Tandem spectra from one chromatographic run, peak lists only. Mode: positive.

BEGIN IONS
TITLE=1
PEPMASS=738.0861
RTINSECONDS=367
199.1076 15
212.1036 14
226.1546 47
227.1024 41
229.1175 21
229.1540 62
230.1163 21
244.1281 21
245.1142 28
247.1289 10
254.1496 32
296.1942 10
326.1743 9
342.1844 14
344.1822 100
345.1864 14
409.2451 10
440.2500 12
452.1808 9
455.2636 25
472.2912 11
486.2684 11
537.3093 13
583.3248 52
584.3243 13
620.3406 9
638.3485 23
639.3596 9
END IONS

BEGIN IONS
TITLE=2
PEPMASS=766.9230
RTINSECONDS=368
169.1317 21
197.1272 9
199.1078 13
227.1031 23
229.1171 7
229.1544 14
230.1137 9
244.1272 15
296.1968 7
310.1405 18
342.1792 10
344.1815 100
345.1849 16
360.1905 9
381.2119 24
409.2085 75
410.2109 24
455.2627 14
480.2805 18
508.2768 80
509.2791 27
555.3285 7
583.3244 64
584.3286 18
585.3255 8
607.3441 38
608.3462 10
682.3926 10
END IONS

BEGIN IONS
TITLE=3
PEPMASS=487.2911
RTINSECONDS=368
105.0671 6
129.1013 7
130.0503 5
132.0798 33
143.0893 5
147.0765 8
155.0770 6
188.1425 100
189.1023 8
189.1469 18
194.1178 7
195.1110 5
197.1294 14
211.1437 5
215.1393 99
216.1409 16
229.1345 51
230.1435 8
245.1658 57
246.1686 10
257.1292 18
272.1617 6
273.1609 41
274.1632 8
374.2058 33
375.2131 8
444.3563 9
487.2908 6
END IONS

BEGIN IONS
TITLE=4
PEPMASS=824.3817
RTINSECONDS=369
212.1017 22
213.0857 9
217.0822 10
229.1537 100
230.1144 6
230.1564 12
284.1272 8
288.1193 12
343.1955 8
344.1841 9
376.1491 11
419.1931 6
428.1423 6
440.2501 59
441.2513 20
473.1667 18
487.1808 6
491.1757 49
492.1775 19
516.2035 8
523.2547 8
534.2186 25
535.2299 7
562.2123 36
563.2167 10
647.3044 19
648.3071 6
728.3796 7
END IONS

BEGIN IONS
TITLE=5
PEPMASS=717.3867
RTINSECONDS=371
169.1325 9
213.0862 6
227.0644 10
229.1532 26
230.1101 8
243.1317 9
244.1317 10
245.0759 32
245.1129 100
246.1158 10
261.1437 7
310.1382 14
342.1291 10
342.1790 8
381.2125 18
409.2085 46
410.2124 8
455.2646 11
457.1565 30
458.1587 6
480.2795 10
486.2672 6
508.2757 35
509.2785 10
583.3212 31
584.3249 18
586.1964 13
607.3471 11
END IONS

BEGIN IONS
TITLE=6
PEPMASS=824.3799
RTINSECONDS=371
212.1001 19
213.0849 7
217.0813 10
229.1535 100
230.1138 6
230.1567 12
244.1284 10
284.1234 7
288.1192 8
300.1516 9
344.1826 8
358.1403 6
376.1494 11
401.1834 9
428.1431 6
440.2497 63
441.2526 12
473.1676 18
491.1778 56
492.1835 9
516.2064 7
527.2109 6
528.2651 7
534.2203 23
562.2120 35
647.3019 9
728.3849 10
729.3846 6
END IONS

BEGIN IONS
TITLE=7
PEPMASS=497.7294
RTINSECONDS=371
116.0699 100
136.0763 53
183.1558 20
187.1086 16
198.0823 13
199.0728 12
208.0660 13
211.1426 16
216.0972 16
217.1310 12
229.1531 70
231.0643 17
231.1093 14
233.1269 60
244.0899 31
244.1288 18
245.1279 27
248.0880 38
261.1247 28
273.1252 13
289.1225 12
323.1730 12
331.1229 19
359.1209 35
376.1877 15
391.1671 14
443.1576 18
478.1893 19
END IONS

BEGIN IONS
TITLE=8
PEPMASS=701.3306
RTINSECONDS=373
183.1474 4
185.0944 6
211.1464 4
212.1021 18
215.1414 4
227.0681 16
229.1542 100
230.1129 5
230.1590 10
244.1295 6
245.0752 19
245.1137 21
288.1159 12
309.1433 7
314.1518 5
316.1152 25
343.1925 6
419.1897 6
440.2495 28
441.2473 5
516.2064 5
534.2173 15
535.2186 5
583.3246 5
619.3004 5
629.2681 6
647.3016 12
648.3049 6
END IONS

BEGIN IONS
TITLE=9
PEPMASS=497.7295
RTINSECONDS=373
116.0696 100
136.0745 77
137.0802 15
155.0793 15
183.1475 15
185.0557 13
211.1398 18
216.0964 19
222.1235 14
227.1007 15
229.1554 34
231.0608 20
233.1286 63
244.0933 43
244.1272 13
245.1098 16
248.0884 34
261.1233 30
262.1012 16
269.0964 20
276.1301 14
279.1360 22
331.1224 18
359.1190 64
391.1573 16
427.1841 15
461.1622 17
478.1917 20
END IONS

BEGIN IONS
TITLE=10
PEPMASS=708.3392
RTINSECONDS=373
183.1465 5
184.1061 4
197.1269 7
212.1008 25
229.1544 100
230.1152 10
230.1574 13
241.0803 23
242.0806 7
244.1308 11
245.1118 42
246.1178 5
254.1476 5
259.0921 15
302.1348 14
308.1960 5
330.1277 27
331.1325 5
419.1840 5
440.2498 24
441.2524 8
452.1843 10
455.2622 7
534.2178 23
535.2196 6
583.3187 15
620.3398 5
647.3036 13
END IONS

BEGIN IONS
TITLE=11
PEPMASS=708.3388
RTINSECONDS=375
116.0690 8
169.1321 7
185.0914 7
212.1035 23
227.1059 7
229.1539 100
230.1120 16
230.1573 13
231.1160 6
241.0813 48
244.1271 21
245.1136 49
259.0937 27
302.1345 13
314.1449 11
316.1139 10
326.1773 7
330.1297 17
331.1529 7
343.1913 7
440.2509 30
441.2523 9
452.1837 15
516.2140 9
534.2212 30
583.3198 17
647.3046 8
648.3003 7
END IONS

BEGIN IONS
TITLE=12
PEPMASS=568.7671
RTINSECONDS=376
155.0805 17
169.0969 11
186.1234 100
187.1231 8
201.1227 28
214.1166 18
215.1407 9
229.1197 7
229.1537 19
230.1134 11
243.1355 7
244.1287 22
245.1266 7
256.1262 9
266.1463 13
284.1229 66
285.1253 14
299.1017 7
312.1554 28
313.1560 9
330.1659 11
342.1982 6
369.2116 11
397.2080 38
398.2133 10
429.2325 9
468.2759 10
496.2717 10
END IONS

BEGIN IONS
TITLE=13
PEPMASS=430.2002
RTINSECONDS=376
102.0534 19
112.1101 10
132.1001 13
138.0524 25
138.0921 8
170.0619 15
174.0213 9
174.0592 60
183.1469 16
188.0710 13
194.0849 9
202.0549 22
207.0738 11
212.0925 10
219.1378 10
221.1631 9
222.0740 9
229.1548 100
230.1582 17
235.1041 40
240.0958 10
241.0854 9
244.1346 9
252.0569 10
287.1132 9
302.1118 9
335.1550 31
382.2056 9
END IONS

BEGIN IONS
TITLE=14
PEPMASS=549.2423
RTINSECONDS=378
101.0707 15
147.0779 12
181.0956 6
183.1499 13
195.0727 9
198.0867 6
210.1077 5
213.0868 12
215.1380 5
216.0954 5
227.1046 7
229.1532 100
230.1125 4
230.1567 20
231.1115 4
240.0984 11
241.0817 23
244.0932 26
244.1290 53
245.1279 5
258.1078 11
351.1300 5
355.1212 14
369.1413 17
373.1423 7
421.1497 6
484.1581 6
501.1911 9
END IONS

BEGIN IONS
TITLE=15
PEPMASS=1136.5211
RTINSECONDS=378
214.1177 11
229.1533 15
244.1289 10
284.1234 18
344.1811 20
397.2090 38
398.2127 12
440.2508 9
472.2476 10
496.2711 41
497.2862 10
527.2106 9
583.3256 12
610.3201 34
611.3202 9
625.3172 17
640.2896 9
709.3871 23
710.3829 19
825.4316 66
826.4348 33
827.4388 11
923.4095 86
924.4089 32
925.4230 18
1038.5515 31
1039.5453 15
1136.5219 100
END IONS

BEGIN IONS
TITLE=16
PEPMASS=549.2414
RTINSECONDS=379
102.0541 4
129.0639 6
130.0504 6
133.0600 7
147.0768 11
183.1451 8
195.0745 8
198.0875 8
213.0873 10
216.0945 5
227.1028 5
229.1535 100
230.1574 9
240.0958 9
241.0812 36
244.0919 29
244.1294 34
258.1082 14
351.1261 5
355.1279 15
369.1400 19
372.1465 5
373.1322 11
438.1587 6
466.1523 7
484.1692 10
501.1901 11
549.2469 4
END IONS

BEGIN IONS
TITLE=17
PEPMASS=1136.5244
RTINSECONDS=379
214.1190 9
229.1546 7
230.1116 8
284.1241 24
344.1824 7
369.2126 7
397.2075 39
398.2097 7
428.1461 6
429.2348 9
496.2766 34
497.2341 11
497.2748 10
527.2100 8
610.3187 22
611.3264 10
625.3192 17
709.3853 21
710.3945 9
807.4157 7
825.4327 50
826.4366 22
923.4095 83
924.4122 41
925.4083 10
1038.5442 26
1039.5443 11
1136.5231 100
END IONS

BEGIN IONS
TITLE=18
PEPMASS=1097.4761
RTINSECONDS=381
227.1003 13
229.1542 42
230.1158 13
244.0904 17
244.1281 18
245.1127 33
339.2035 13
340.1886 17
344.1792 50
357.2135 49
369.1404 26
372.1520 16
373.1403 15
484.1617 16
486.2613 16
501.1930 50
502.1904 16
583.3220 25
594.2110 12
612.2231 100
613.2277 24
629.2482 13
741.2692 63
742.2749 16
758.2941 15
869.3248 65
870.3318 36
1097.4788 14
END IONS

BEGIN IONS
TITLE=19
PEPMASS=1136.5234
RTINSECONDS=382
214.1193 6
284.1234 19
369.2140 8
397.2070 34
398.2130 9
496.2768 27
497.2338 7
497.2785 7
527.2135 5
593.2900 5
610.3192 21
611.3172 8
625.3182 11
626.3165 6
640.2917 9
694.3427 5
709.3893 22
710.3914 9
825.4329 57
826.4381 31
827.4433 8
838.4321 8
923.4109 100
924.4138 45
925.4204 11
1038.5430 24
1039.5474 14
1136.5215 93
END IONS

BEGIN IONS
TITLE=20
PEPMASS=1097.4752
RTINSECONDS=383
229.1541 52
230.1124 12
258.1062 11
339.2020 15
344.1817 36
355.1195 13
357.2118 33
369.1397 37
372.1508 15
373.1317 10
484.1664 15
486.2563 15
501.1910 66
502.1968 17
584.2277 13
612.2251 100
613.2322 20
629.2509 22
723.2645 14
724.2534 10
741.2654 86
742.2808 13
758.2896 21
851.3163 12
852.3054 13
869.3303 59
870.3301 25
1097.4655 13
END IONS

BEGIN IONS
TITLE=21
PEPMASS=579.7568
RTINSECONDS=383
120.0799 6
127.0857 5
141.1002 17
155.0786 7
169.0954 21
186.1230 100
187.1257 16
195.1131 7
201.1218 16
208.1044 8
214.1183 17
217.1304 5
227.1018 7
229.1551 10
230.1123 5
236.0996 7
244.1265 6
245.1126 6
266.1539 7
284.1246 26
285.1290 6
312.1556 11
344.1804 6
397.2086 17
398.2095 6
428.1440 5
429.2300 5
496.2768 6
END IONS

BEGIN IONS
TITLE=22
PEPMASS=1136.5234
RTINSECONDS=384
284.1233 15
369.2133 7
397.2079 30
398.2126 6
496.2761 25
497.2327 5
497.2786 7
527.2097 8
610.3201 22
611.3210 9
625.3218 11
626.3240 6
640.2952 7
694.3451 5
709.3868 20
710.3904 9
825.4338 48
826.4353 22
827.4413 6
838.4282 10
839.4377 5
923.4099 88
924.4121 45
925.4135 10
1038.5431 22
1039.5471 13
1040.5518 6
1136.5208 100
END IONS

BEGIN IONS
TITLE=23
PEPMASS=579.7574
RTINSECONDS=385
116.0708 4
118.0861 5
141.1012 6
169.0963 15
186.1239 100
187.1241 12
199.1069 7
201.1232 19
208.1059 4
211.1440 4
213.0857 4
214.1169 23
215.1365 6
217.1237 4
227.1046 9
228.1033 4
229.1180 10
229.1558 8
230.1143 4
236.0980 5
266.1458 4
284.1260 16
312.1541 6
326.1675 4
344.1830 8
397.2061 15
424.2075 4
455.2609 6
END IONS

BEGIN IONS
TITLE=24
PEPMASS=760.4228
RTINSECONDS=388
130.0484 2
147.0757 7
180.1011 3
186.1232 4
212.1029 2
215.1394 2
227.1037 8
229.1551 10
241.0800 4
244.1289 100
245.1303 14
255.1146 5
265.1902 11
266.1952 3
284.1239 3
293.1861 40
294.1890 7
321.1808 36
322.1830 6
344.1805 3
406.1938 4
418.2342 21
419.2375 5
489.3056 5
517.2997 10
518.3077 4
END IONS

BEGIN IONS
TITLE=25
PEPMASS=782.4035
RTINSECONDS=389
186.1180 3
197.1319 4
200.1431 3
203.1017 4
212.1055 3
213.0839 4
213.1209 4
215.1389 6
229.1205 4
229.1541 16
230.1092 9
230.1603 7
244.1309 15
245.1100 4
251.1328 3
284.1232 3
324.1581 4
397.1937 4
406.1916 6
420.2468 5
423.1623 3
456.2335 5
515.2886 3
551.2464 7
654.3464 11
655.3434 6
737.3869 7
782.4038 100
END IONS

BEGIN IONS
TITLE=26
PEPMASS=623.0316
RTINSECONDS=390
183.1478 9
211.1434 9
229.1545 5
269.9356 5
273.1347 17
289.9420 7
290.9286 5
291.9399 5
301.1290 10
311.9460 4
329.9577 4
331.9526 14
351.9586 10
353.9553 6
373.9636 4
393.9703 23
395.9661 4
413.9774 15
415.9709 16
455.9873 21
457.9823 6
475.9910 25
477.9882 48
478.9833 4
540.0046 100
541.0093 14
558.0150 34
623.0304 96
END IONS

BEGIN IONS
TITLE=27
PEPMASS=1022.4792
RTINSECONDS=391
186.1243 10
201.1199 14
215.1389 9
229.1524 19
230.1129 15
243.1336 10
244.1244 9
284.1209 26
312.1517 11
344.1776 9
383.1908 15
397.2115 14
428.1355 9
429.2379 9
440.2524 19
468.2787 17
496.2757 66
497.2901 11
583.3237 13
595.3400 27
596.3577 14
625.3116 9
724.3797 20
825.4432 12
827.4399 18
924.5078 48
925.5031 27
1022.4822 100
END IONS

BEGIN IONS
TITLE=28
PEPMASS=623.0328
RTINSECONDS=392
183.1491 9
211.1444 8
269.9369 4
273.1349 19
287.9469 4
289.9435 7
290.9279 4
291.9359 4
301.1288 12
331.9536 12
333.9481 6
351.9612 9
391.9763 5
393.9698 21
395.9657 5
411.9796 4
413.9765 13
415.9731 14
455.9855 21
457.9852 6
475.9917 21
477.9895 38
478.9816 5
540.0065 97
541.0083 14
558.0154 35
559.0225 4
623.0319 100
END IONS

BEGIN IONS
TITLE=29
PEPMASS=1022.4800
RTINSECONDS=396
169.1311 7
197.1280 13
229.1544 10
244.1306 8
245.1134 9
284.1228 16
344.1830 6
369.2122 7
383.1931 25
397.2094 19
429.2362 7
440.2505 8
468.2796 20
469.2798 5
496.2772 53
497.2776 13
527.2072 5
567.3489 9
595.3434 25
596.3505 10
625.3151 5
724.3907 9
825.4326 8
827.4278 7
924.5054 36
925.5078 21
926.5063 6
1022.4794 100
END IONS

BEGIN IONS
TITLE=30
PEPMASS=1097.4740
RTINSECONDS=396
183.1469 5
229.1540 16
230.1124 23
337.2224 35
338.2290 4
339.1995 4
344.1797 6
357.2117 8
359.1566 10
365.2192 58
366.2215 8
369.1372 7
440.2505 6
486.2541 5
501.1927 16
502.1942 4
506.2290 6
594.3244 100
595.3248 22
612.2252 17
613.2266 5
629.2551 6
741.2628 16
742.2693 6
758.2925 6
869.3270 17
870.3314 7
870.4379 7
END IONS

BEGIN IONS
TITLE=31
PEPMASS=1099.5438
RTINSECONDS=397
183.1499 5
229.1518 11
230.1139 19
252.1342 7
337.2226 37
338.2277 9
357.2116 9
359.1589 11
365.2174 62
366.2195 13
369.1422 6
373.1333 4
440.2439 7
501.1931 7
506.2272 8
583.3230 4
594.3238 100
595.3273 27
596.3323 5
612.2269 11
613.2298 5
629.2523 4
660.3054 4
741.2651 13
742.2701 5
869.3293 11
870.3316 4
870.4280 5
END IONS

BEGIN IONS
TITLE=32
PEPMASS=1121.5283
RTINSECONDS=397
183.1477 4
204.0840 5
211.1415 3
229.1559 3
230.1139 8
244.1272 7
245.1133 10
337.2247 12
338.2249 5
342.1955 3
344.1794 8
365.2188 18
366.2199 8
440.2538 6
583.3182 6
584.3408 3
594.3240 25
595.3251 13
596.3337 4
612.2188 4
781.4652 3
827.4194 5
926.5296 4
1104.4998 8
1105.4957 4
1118.5153 3
1119.4581 12
1121.5223 100
END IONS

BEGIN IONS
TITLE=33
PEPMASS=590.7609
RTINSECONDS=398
116.0710 11
130.0489 13
148.0595 30
152.0574 24
186.1192 12
198.1222 12
199.1125 11
200.1376 10
203.1031 17
212.1046 17
215.0809 26
215.1379 64
217.1240 13
229.1555 57
230.1121 13
230.1512 11
241.0814 11
243.1319 100
244.1319 37
245.1098 15
259.0918 42
260.0931 12
281.1257 29
352.1584 25
353.1704 14
356.2158 40
455.2820 13
579.1877 14
END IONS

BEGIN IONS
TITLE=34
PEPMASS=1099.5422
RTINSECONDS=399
229.1565 15
230.1144 25
244.0927 8
244.1268 7
337.2222 32
338.2260 6
339.2027 7
344.1794 13
355.1268 8
357.2150 13
359.1596 11
365.2191 67
366.2189 16
369.1414 11
486.2530 12
501.1956 22
502.1959 6
594.3253 100
595.3231 20
612.2261 24
613.2303 6
629.2457 9
741.2690 18
742.2584 6
758.2979 8
869.3298 23
870.3318 10
870.4310 7
END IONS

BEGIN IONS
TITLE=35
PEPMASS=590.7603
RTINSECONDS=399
120.0785 9
197.1268 12
211.1452 9
215.0834 9
215.1385 45
216.1417 14
227.1074 16
229.1547 33
230.1125 11
230.1551 9
243.1331 100
244.1301 49
245.1165 18
259.0928 45
263.1413 13
271.1186 12
281.1216 9
298.1502 10
299.1374 11
313.1468 10
349.1737 10
352.1679 13
353.1677 9
356.2166 33
357.2194 10
379.1065 9
481.2021 13
579.1826 17
END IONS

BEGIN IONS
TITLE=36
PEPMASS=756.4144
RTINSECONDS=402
129.1019 10
173.1299 7
176.0367 32
187.1401 8
199.1788 9
201.1211 11
215.1381 7
217.1284 6
219.0790 10
227.1040 32
229.1179 16
229.1540 15
230.1123 15
244.1299 24
245.1089 7
247.0749 18
264.1025 13
267.1329 29
286.1400 6
344.1791 100
345.1840 20
346.1840 7
357.1245 9
375.1326 8
414.2010 10
472.1504 7
490.1618 12
603.2467 6
END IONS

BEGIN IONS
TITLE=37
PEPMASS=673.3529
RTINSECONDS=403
120.0818 7
183.1476 7
186.1219 6
197.1265 6
211.1435 7
226.1143 6
227.0674 6
229.1535 47
230.1102 8
244.1290 19
245.1124 13
284.0894 6
284.1243 6
296.0993 6
315.1362 6
325.1922 6
333.1395 8
341.1052 13
369.1729 7
408.1927 6
426.1967 18
445.1740 7
462.2303 13
545.2952 25
546.2960 11
628.3307 14
671.3060 7
673.3550 100
END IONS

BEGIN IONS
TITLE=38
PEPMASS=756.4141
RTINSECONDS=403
129.1021 5
176.0376 19
199.1813 4
200.1008 7
201.1213 12
219.0790 9
226.1185 6
227.1026 23
229.1166 9
229.1541 9
230.1142 5
244.0912 8
244.1293 11
247.0748 17
264.1003 8
267.1342 21
284.1599 4
342.2010 5
344.1816 100
345.1822 16
357.1246 8
357.1763 4
375.1326 7
414.2010 7
472.1546 6
490.1609 17
491.1609 5
588.3048 6
END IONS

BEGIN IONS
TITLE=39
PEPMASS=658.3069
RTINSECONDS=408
148.0616 4
183.1499 4
199.1065 3
227.0997 4
229.1520 3
244.1257 3
245.1120 100
246.1173 13
247.1158 2
267.1342 25
268.1354 7
332.1457 4
414.2002 4
END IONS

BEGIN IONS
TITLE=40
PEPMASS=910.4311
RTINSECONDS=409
136.0710 2
203.1040 3
229.1519 10
230.1128 2
230.1562 2
244.1299 7
245.1279 3
278.1529 2
286.1806 2
314.1732 2
340.1569 2
344.1843 4
359.1622 2
366.1615 2
383.2261 4
384.2331 3
405.2100 3
411.1839 3
412.1661 2
428.2047 2
622.0240 2
649.3363 3
650.3246 1
673.3538 3
797.3456 10
798.3427 6
799.3348 2
910.4329 100
END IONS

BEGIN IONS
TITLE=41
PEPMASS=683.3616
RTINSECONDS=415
133.0607 3
213.0867 10
229.1530 3
230.1131 100
231.1151 10
244.1341 4
327.1923 4
329.1799 3
355.1852 10
END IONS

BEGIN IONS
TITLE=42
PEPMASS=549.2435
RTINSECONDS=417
129.0652 15
130.0484 11
148.0601 9
167.0777 8
195.0757 11
197.1275 8
203.1043 9
211.1061 10
213.0886 16
215.1366 12
216.1013 10
227.0665 9
227.0999 9
229.1560 100
230.1067 9
230.1582 13
240.0948 12
241.0825 29
241.1158 9
242.0837 10
244.0942 22
244.1284 16
245.1353 12
258.1059 13
351.1282 14
355.1237 12
369.1361 14
501.1870 9
END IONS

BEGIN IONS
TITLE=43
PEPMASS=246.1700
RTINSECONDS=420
107.0558 13
124.0839 30
125.0897 6
130.0827 6
133.0802 5
136.0623 5
148.0868 12
149.0899 11
154.1622 5
158.0575 6
165.1143 6
168.0549 6
171.0996 6
174.1103 6
179.0864 5
181.0662 6
184.0375 7
186.0765 6
189.1149 9
198.1033 100
199.1030 21
201.1050 12
202.1006 7
217.0857 9
218.0954 8
220.0784 7
221.0751 6
230.1368 10
END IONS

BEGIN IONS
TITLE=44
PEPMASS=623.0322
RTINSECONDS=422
289.9436 6
329.9619 4
331.9540 8
351.9592 7
393.9706 18
395.9659 4
411.9803 4
413.9782 12
415.9712 12
455.9855 18
457.9818 5
475.9917 19
477.9906 36
478.9850 4
540.0065 91
541.0078 12
558.0171 33
623.0317 100
END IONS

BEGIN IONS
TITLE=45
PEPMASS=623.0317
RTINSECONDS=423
289.9434 5
291.9392 5
331.9528 11
349.9627 4
351.9594 7
371.9665 4
373.9632 4
393.9702 21
395.9648 4
413.9767 13
415.9722 11
455.9879 18
457.9795 8
475.9937 19
477.9889 35
478.9876 5
540.0056 100
541.0082 11
558.0161 29
559.0220 4
623.0321 96
END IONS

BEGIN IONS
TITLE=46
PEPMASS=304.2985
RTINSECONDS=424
102.0546 4
120.0798 7
130.0464 4
136.0792 9
141.1033 5
146.0607 4
151.1003 4
158.0897 4
159.0950 5
179.0986 4
180.0408 5
188.0726 4
199.1019 8
212.2345 100
213.0120 4
213.1545 4
213.2390 27
214.0806 4
214.1447 4
217.1257 4
242.1465 4
244.1052 6
257.0861 8
276.0954 4
284.2959 4
286.1341 4
302.3047 4
304.3008 70
END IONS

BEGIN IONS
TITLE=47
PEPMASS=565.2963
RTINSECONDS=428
130.0526 4
186.1213 5
193.0949 72
194.0980 10
198.1223 6
199.1072 4
201.1252 6
213.0837 6
214.1589 6
215.1391 4
221.0914 27
226.1183 29
230.1123 100
231.1165 12
243.1382 9
244.1254 7
245.1070 5
257.1505 6
284.1277 5
314.1743 5
318.1404 10
339.2035 13
344.1878 5
372.1923 5
446.2020 13
468.2434 18
559.2845 6
560.2844 4
END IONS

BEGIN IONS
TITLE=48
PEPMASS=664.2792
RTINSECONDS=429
120.0772 3
132.0810 3
136.0746 49
137.0770 4
147.0757 4
183.1470 4
185.0945 6
187.1107 3
203.1021 100
204.1037 8
215.0830 3
217.0813 3
217.1036 4
225.1212 3
227.0709 3
229.1548 12
230.1145 6
231.1052 3
244.1270 10
263.1384 3
271.1235 3
279.1602 4
287.1469 3
331.1418 2
337.1653 3
357.1706 3
367.1652 3
622.0285 8
END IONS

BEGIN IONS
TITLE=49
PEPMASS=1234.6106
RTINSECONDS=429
280.1241 7
332.1431 13
341.1810 8
344.1776 15
345.1817 8
365.2164 10
369.1549 9
440.2567 7
458.1888 9
472.2425 8
477.2010 9
481.2319 7
496.2843 7
576.3084 6
583.3386 10
593.2778 7
594.3265 33
595.3280 20
649.2802 7
660.3196 7
693.3711 7
709.2812 11
770.3737 8
828.4199 11
896.4160 7
1217.5665 9
1218.5911 8
1234.6133 100
END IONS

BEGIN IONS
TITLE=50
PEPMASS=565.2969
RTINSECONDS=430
153.1059 7
186.1231 18
193.0965 96
194.0965 10
198.1256 7
201.1222 9
213.0912 12
221.0923 45
226.1168 47
227.1227 11
229.1231 7
229.1557 12
230.1135 100
231.1184 15
243.1416 10
244.1299 10
279.1346 8
284.1216 10
285.1205 6
292.1339 7
318.1395 9
329.1109 8
339.1979 13
356.2057 8
446.2011 12
468.2408 28
469.2443 10
563.2422 8
END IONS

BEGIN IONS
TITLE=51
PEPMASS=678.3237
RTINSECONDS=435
116.0683 6
183.1468 66
185.0921 6
197.1280 5
203.0997 7
211.1438 50
212.1487 10
213.1227 5
229.1564 28
235.0923 13
244.1244 13
245.1316 10
258.0516 33
279.1350 6
284.1293 5
297.1302 5
322.1681 7
325.1303 100
325.1887 6
326.1293 13
326.2007 8
332.1425 22
333.1100 6
333.1500 12
353.1229 48
354.1272 12
432.1687 7
450.1824 7
END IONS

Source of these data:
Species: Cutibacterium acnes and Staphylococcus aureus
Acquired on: maXis
Study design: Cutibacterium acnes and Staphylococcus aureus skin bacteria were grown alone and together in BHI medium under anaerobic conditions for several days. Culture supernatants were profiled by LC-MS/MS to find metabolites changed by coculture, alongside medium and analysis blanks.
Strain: KPA171202 and JE2
Treatment: coculture
Extract: methanol-water (4:1)
Material: culture supernatant
Medium: BHI broth, anaerobic
Time: day 11
Title: C.acnes and S.aureus BHI coculture
Repository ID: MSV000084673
